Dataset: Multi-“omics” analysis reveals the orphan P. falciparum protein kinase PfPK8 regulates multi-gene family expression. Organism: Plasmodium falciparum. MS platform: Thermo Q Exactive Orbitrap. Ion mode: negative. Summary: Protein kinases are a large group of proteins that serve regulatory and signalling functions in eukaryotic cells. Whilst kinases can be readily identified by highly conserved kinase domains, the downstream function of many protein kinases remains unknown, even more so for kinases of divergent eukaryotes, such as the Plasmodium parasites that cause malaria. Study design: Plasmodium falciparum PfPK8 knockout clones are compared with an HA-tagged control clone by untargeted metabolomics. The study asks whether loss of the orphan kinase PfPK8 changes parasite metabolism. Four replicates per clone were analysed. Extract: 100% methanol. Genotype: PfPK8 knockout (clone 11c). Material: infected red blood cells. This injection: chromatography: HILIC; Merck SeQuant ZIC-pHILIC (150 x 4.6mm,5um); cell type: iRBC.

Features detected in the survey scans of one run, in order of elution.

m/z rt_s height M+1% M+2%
674.788 1589 4.6e4 - -
409.867 1590 1.1e5 18 -
462.847 1590 6.7e4 23 -
515.831 1590 6.5e4 - -
356.885 1593 1.1e5 29 -
112.996 1593 1.1e5 - -
336.888 1593 1.0e5 24 -
417.856 1593 6.6e4 - -
450.842 1593 6.1e4 - -
292.911 1593 5.0e4 - -
239.930 1593 4.9e4 - -
303.903 1594 1.1e5 26 -
250.921 1594 1.0e5 24 -
291.895 1594 8.8e4 - -
397.859 1594 7.3e4 - -
352.894 1594 5.8e4 - -
311.892 1594 5.6e4 - -
364.873 1595 8.1e4 - -
375.869 1595 6.1e4 - -
328.878 1595 5.9e4 - -
355.873 1596 9.4e4 - -
246.930 1596 9.4e4 13 17
408.855 1596 8.9e4 - -
344.877 1596 8.0e4 - -
222.915 1596 7.8e4 - -
394.850 1596 6.4e4 - -
562.798 1596 4.6e4 26 56
112.994 1597 1.8e5 - -
112.974 1597 1.1e5 - -
456.834 1597 8.5e4 - -
522.806 1597 7.4e4 - -
500.818 1597 6.5e4 - -
628.771 1597 5.7e4 - -
434.843 1597 4.8e4 - -
416.842 1598 2.4e5 - -
350.870 1598 1.9e5 - -
363.859 1598 4.8e4 - -
94.993 1598 4.6e4 - -
352.864 1598 4.6e4 - -
244.906 1599 3.0e5 - -
310.878 1599 2.3e5 - -
516.793 1599 5.7e4 - -
538.780 1599 5.6e4 - -
472.808 1599 4.6e4 - -
432.816 1600 1.2e5 - -
366.844 1600 1.1e5 - -
532.768 1600 5.5e4 - -
260.880 1601 2.5e5 - -
326.851 1601 2.0e5 - -
448.790 1601 1.1e5 - -
96.960 1601 6.1e4 - -
548.742 1601 5.8e4 - -
304.870 1601 5.6e4 - -
426.802 1601 5.0e4 - -
342.825 1602 1.9e5 - -
112.977 1602 1.4e5 - -
156.952 1602 1.1e5 - -
464.763 1602 9.2e4 - -
382.818 1602 8.0e4 - -
564.717 1602 5.4e4 - -
200.942 1603 1.8e5 - -
398.792 1603 7.8e4 - -
112.976 1604 1.9e5 - -
480.737 1604 9.7e4 - -
580.691 1604 5.9e4 - -
116.967 1605 9.6e4 - -
458.756 1605 8.0e4 - -
278.852 1605 5.7e4 - -
276.854 1606 2.5e5 - -
358.799 1608 2.2e5 - -
496.711 1608 1.2e5 - -
222.885 1608 1.2e5 - -
420.801 1608 9.9e4 - -
596.666 1608 9.1e4 - -
498.709 1608 4.7e4 - -
96.970 1609 1.2e5 - -
414.766 1609 9.9e4 - -
658.668 1609 5.7e4 40 66
696.624 1609 5.7e4 - -
558.712 1609 5.6e4 53 -
138.942 1610 4.0e5 - -
182.931 1610 2.3e5 - -
360.798 1610 7.4e4 - -
520.757 1610 5.0e4 - -
567.698 1611 5.7e4 - -
116.949 1612 2.9e5 - -
156.939 1612 1.1e5 - -
116.971 1613 2.0e5 - -
282.888 1613 5.7e4 - -
612.642 1614 2.2e5 - -
650.597 1614 1.4e5 - -
576.684 1614 1.2e5 - -
172.917 1614 8.2e4 - -
774.601 1614 8.1e4 - -
675.644 1614 7.0e4 - -
605.689 1614 6.9e4 - -
212.942 1614 6.8e4 - -
694.621 1614 6.0e4 - -
637.689 1614 5.2e4 - -
734.579 1614 4.8e4 - -
161.953 1615 3.3e5 - -
712.600 1615 1.5e5 - -
155.919 1615 6.2e4 - -
238.878 1615 6.0e4 - -
244.911 1615 5.2e4 - -
796.581 1615 4.7e4 - -
182.910 1616 2.1e5 - -
160.932 1616 1.6e5 - -
320.844 1616 1.5e5 - -
652.595 1616 9.7e4 - -
524.708 1616 8.8e4 - -
556.707 1616 8.6e4 49 -
814.553 1616 8.4e4 - -
440.771 1616 7.4e4 - -
598.733 1616 7.2e4 - -
624.664 1616 6.1e4 - -
516.719 1616 4.8e4 - -
144.955 1617 4.2e5 - -
536.730 1617 4.2e5 16 46
474.730 1617 3.9e5 - -
89.024 1617 2.5e5 - -
432.738 1617 2.1e5 - -
514.682 1617 2.0e5 - -
476.727 1617 1.8e5 - -
360.862 1617 1.5e5 - -
112.979 1617 1.4e5 - -
392.784 1617 9.7e4 - -
555.708 1617 7.9e4 - -
812.555 1617 7.8e4 - -
850.510 1617 7.3e4 - -
568.652 1617 7.0e4 - -
340.814 1617 6.8e4 - -
102.963 1617 6.6e4 - -
198.925 1617 6.1e4 - -
296.824 1617 4.6e4 - -
775.599 1617 4.6e4 - -
430.739 1618 4.5e5 - -
112.993 1618 1.9e5 - -
262.903 1618 1.5e5 - -
240.857 1618 1.5e5 - -
400.816 1618 1.4e5 - -
776.598 1618 7.6e4 23 -
200.921 1618 6.8e4 - -
794.578 1618 6.2e4 - -
516.682 1618 6.2e4 - -
500.773 1618 5.2e4 - -
116.951 1619 4.3e5 - -
512.685 1619 4.1e5 - -
254.872 1619 3.9e5 - -
172.926 1619 3.5e5 - -
674.643 1619 2.7e5 - -
636.688 1619 2.4e5 - -
574.686 1619 2.2e5 58 -
498.774 1619 1.5e5 - -
95.985 1619 1.4e5 - -
614.640 1619 1.3e5 - -
638.685 1619 1.2e5 - -
736.645 1619 1.1e5 37 82
98.949 1619 1.0e5 - -
134.970 1619 8.6e4 - -
750.554 1619 8.2e4 - -
525.708 1619 7.8e4 - -
378.770 1619 7.3e4 - -
890.467 1619 5.7e4 - -
593.665 1619 5.7e4 - -
725.621 1619 5.1e4 - -
790.510 1619 4.8e4 - -
698.688 1619 4.6e4 - -
600.730 1619 4.5e4 - -
613.643 1619 4.5e4 - -
130.975 1620 1.6e5 - -
162.954 1620 1.5e5 - -
676.641 1620 1.5e5 - -
242.895 1620 1.3e5 - -
625.664 1620 1.1e5 40 -
256.870 1620 9.4e4 - -
838.600 1620 7.2e4 - -
656.665 1620 6.4e4 - -
876.557 1620 6.2e4 - -
852.511 1620 6.1e4 - -
320.823 1620 5.9e4 - -
174.924 1620 5.8e4 - -
713.600 1620 5.6e4 - -
836.600 1620 5.5e4 - -
693.622 1620 5.2e4 - -
506.730 1620 5.1e4 - -
594.665 1620 4.7e4 - -
139.976 1621 2.1e5 - -
116.973 1621 1.7e5 - -
714.596 1621 1.3e5 13 -
154.902 1621 6.9e4 - -
505.730 1621 6.9e4 - -
752.554 1621 6.7e4 - -
888.468 1621 6.4e4 - -
475.731 1621 4.7e4 - -
111.020 1622 3.1e5 - -
112.998 1622 7.4e4 - -
160.972 1622 6.8e4 - -
655.664 1622 6.0e4 - -
788.512 1622 4.9e4 - -
606.686 1623 8.7e4 - -
644.642 1623 5.8e4 - -
643.644 1623 5.6e4 - -
874.558 1623 4.8e4 71 -
116.951 1624 3.5e5 - -
116.969 1624 2.9e5 - -
112.977 1624 2.1e5 - -
160.928 1624 5.0e4 - -
620.714 1628 4.6e4 - -
634.623 1629 4.7e4 - -
112.993 1630 1.9e5 - -
116.968 1631 1.0e5 - -
112.976 1634 1.7e5 - -
480.737 1638 5.8e4 - -
398.792 1638 4.6e4 - -
342.825 1641 1.1e5 - -
112.979 1644 1.4e5 - -
260.880 1645 1.3e5 - -
278.878 1645 5.9e4 16 29
360.825 1645 4.6e4 - -
326.852 1648 6.7e4 - -
238.888 1648 6.7e4 - -
204.913 1649 2.6e5 - -
89.024 1649 2.3e5 - -
112.979 1649 1.6e5 - -
344.851 1652 4.8e4 - -
90.971 1653 9.8e4 - -
112.971 1654 5.9e4 - -
112.975 1656 1.3e5 - -
222.913 1658 5.9e4 - -
112.977 1660 1.8e5 - -
244.906 1662 9.3e4 - -
140.966 1662 8.0e4 15 -
262.904 1662 6.7e4 - -
156.943 1662 5.8e4 - -
206.950 1662 5.0e4 - -
89.024 1664 2.4e5 - -
112.994 1664 2.1e5 - -
112.975 1664 1.3e5 - -
184.968 1664 8.5e4 - -
140.978 1664 6.7e4 - -
180.958 1667 5.9e4 16 -
310.878 1667 4.8e4 - -
228.932 1667 4.7e4 - -
122.968 1668 9.5e4 - -
188.939 1668 8.8e4 - -
221.082 1670 2.5e5 14 -
89.024 1671 2.5e5 - -
98.967 1671 7.1e4 - -
236.106 1672 2.0e5 18 -
164.021 1672 9.0e4 - -
220.147 1672 7.3e4 - -
94.993 1672 5.4e4 - -
242.175 1672 4.8e4 - -
88.040 1672 4.8e4 - -
158.127 1672 4.6e4 - -
146.966 1673 4.6e5 - -
216.981 1673 1.6e5 9 -
356.172 1673 9.1e4 22 -
207.139 1673 5.9e4 11 -
101.981 1673 4.8e4 - -
107.987 1675 1.2e5 - -
171.984 1675 6.2e4 - -
215.165 1675 5.9e4 - -
432.246 1675 4.8e4 - -
113.036 1676 4.7e4 - -
137.024 1677 8.8e4 - -
151.040 1678 8.3e4 - -
96.970 1679 2.8e5 - -
112.993 1679 2.0e5 - -
181.072 1679 1.7e5 - -
96.977 1679 4.6e4 - -
89.024 1680 3.3e5 5 -
101.024 1680 9.0e4 - -
103.015 1680 7.2e4 - -
95.980 1680 6.4e4 - -
98.025 1680 5.6e4 - -
149.082 1680 5.0e4 - -
121.041 1681 8.5e4 - -
206.047 1681 4.8e4 - -
193.072 1681 4.7e4 - -
168.050 1684 5.8e4 - -
142.051 1684 5.2e4 - -
143.035 1684 4.6e4 - -
112.998 1684 1.0e5 - -
144.067 1684 7.7e4 - -
91.040 1684 5.7e4 - -
193.051 1684 5.1e4 - -
167.058 1685 6.6e4 - -
524.358 1686 1.0e5 - -
153.092 1686 6.2e4 - -
185.105 1686 5.8e4 - -
114.056 1687 1.0e5 - -
145.051 1687 7.2e4 - -
155.072 1687 4.6e4 - -
392.300 1688 7.5e4 - -
283.240 1689 4.0e5 - -
241.192 1689 1.5e5 - -
270.252 1689 7.1e4 - -
288.156 1690 1.0e5 - -
514.245 1690 5.5e4 - -
112.993 1691 3.7e5 - -
112.979 1691 3.2e5 - -
391.297 1691 2.4e5 - -
112.974 1691 2.4e5 - -
255.196 1691 2.0e5 - -
451.395 1691 1.5e5 - -
278.148 1691 1.4e5 - -
286.177 1691 1.1e5 - -
535.311 1691 1.1e5 - -
225.184 1691 1.1e5 - -
127.040 1691 7.8e4 - -
221.155 1692 3.2e5 14 -
235.121 1692 3.1e5 - -
496.327 1692 9.0e4 - -
131.091 1692 8.3e4 - -
201.114 1692 7.9e4 - -
215.166 1692 6.9e4 - -
243.135 1692 6.6e4 - -
195.150 1693 1.9e5 - -
246.150 1693 8.7e4 - -
321.219 1694 1.6e5 - -
223.145 1694 9.1e4 - -
371.219 1694 9.1e4 - -
549.307 1694 7.7e4 - -
284.243 1694 5.9e4 - -
215.012 1694 4.6e4 - -
368.227 1695 1.5e5 - -
157.087 1696 1.2e5 - -
152.018 1696 1.2e5 - -
99.045 1696 1.2e5 - -
235.170 1696 1.2e5 - -
220.147 1696 6.2e4 - -
126.056 1696 5.3e4 - -
91.022 1697 3.0e5 - -
225.137 1697 1.5e5 - -
112.999 1697 1.4e5 - -
339.229 1697 1.1e5 - -
154.087 1697 8.0e4 - -
255.261 1698 3.8e5 - -
233.154 1698 1.9e5 - -
299.234 1698 1.6e5 - -
256.167 1698 1.5e5 - -
245.151 1698 1.5e5 - -
513.249 1698 1.4e5 - -
125.072 1698 1.3e5 - -
255.135 1698 1.3e5 - -
143.071 1698 1.2e5 - -
257.151 1698 1.2e5 - -
340.203 1698 1.2e5 - -
256.208 1698 9.6e4 - -
495.324 1699 3.0e5 - -
185.155 1699 2.8e5 - -
207.150 1699 1.9e5 - -
512.345 1699 1.9e5 - -
440.332 1699 1.8e5 - -
716.524 1699 1.7e5 - -
462.246 1699 1.7e5 - -
185.129 1699 1.4e5 - -
473.281 1699 1.4e5 - -
206.155 1699 1.2e5 - -
184.134 1699 1.1e5 - -
381.203 1699 7.3e4 - -
211.145 1699 2.2e5 - -
271.166 1699 1.8e5 - -
292.192 1699 1.5e5 - -
788.544 1699 1.5e5 - -
185.112 1699 1.4e5 - -
213.150 1699 9.0e4 - -
309.218 1699 7.4e4 - -
255.268 1700 4.1e5 - -
451.263 1700 2.8e5 - -
451.412 1700 1.8e5 - -
241.181 1700 1.7e5 - -
723.504 1700 1.7e5 - -
145.123 1700 1.5e5 - -
709.488 1700 1.4e5 - -
327.180 1700 1.4e5 - -
243.196 1700 1.3e5 - -
127.040 1700 7.6e4 - -
524.859 1700 6.7e4 - -
158.082 1700 5.2e4 - -
497.335 1701 2.4e5 - -
155.083 1701 1.5e5 - -
778.525 1701 1.4e5 - -
451.831 1701 1.3e5 - -
270.182 1702 2.4e5 - -
513.831 1702 2.0e5 - -
461.250 1702 1.6e5 - -
270.252 1702 1.5e5 - -
110.008 1702 6.1e4 - -
142.087 1702 4.6e4 - -
224.166 1703 3.3e5 - -
313.164 1703 1.5e5 - -
313.238 1703 1.5e5 - -
863.567 1703 1.5e5 - -
248.973 1703 1.5e5 - -
659.350 1703 1.4e5 - -
451.277 1704 3.0e5 - -
744.555 1704 2.5e5 - -
